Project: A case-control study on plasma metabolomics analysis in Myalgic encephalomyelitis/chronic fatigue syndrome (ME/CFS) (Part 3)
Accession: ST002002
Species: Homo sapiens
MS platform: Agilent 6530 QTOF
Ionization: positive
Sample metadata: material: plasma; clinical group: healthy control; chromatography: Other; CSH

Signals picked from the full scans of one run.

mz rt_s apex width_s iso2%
766.581 473 2.2e3 9 -
695.145 473 5.5e3 125 -
562.950 473 5.2e3 93 -
283.266 473 3.4e3 4 -
625.632 473 3.0e3 6 -
218.120 473 2.4e3 3 -
198.861 473 2.4e3 24 -
178.118 474 3.1e3 19 -
300.290 474 5.7e3 7 -
242.224 474 4.5e3 9 -
566.945 474 3.1e3 11 -
269.248 474 2.5e3 7 -
544.926 474 2.3e3 6 -
624.629 475 6.0e3 4 -
178.124 475 2.2e3 4 -
301.292 475 2.1e3 9 -
228.105 475 4.5e3 25 -
436.328 475 2.7e3 16 -
536.436 476 5.6e3 7 -
533.908 476 2.9e3 19 -
551.927 476 3.7e3 15 -
238.212 476 3.5e3 8 -
200.074 476 3.4e3 11 -
748.039 476 2.4e3 25 -
242.122 477 3.2e3 7 -
258.102 477 2.6e3 3 -
906.255 477 4.0e3 5 90
238.208 477 2.8e3 4 -
352.246 478 3.1e3 7 -
150.029 478 2.2e3 16 -
151.097 478 2.7e3 12 -
188.055 479 7.0e3 75 -
302.148 479 2.8e3 14 -
668.656 479 2.3e3 6 -
638.635 479 2.3e3 6 -
350.306 479 2.2e3 5 -
140.904 479 2.2e3 20 -
206.089 479 4.7e3 14 -
252.225 479 3.2e3 21 -
545.930 479 2.7e3 3 -
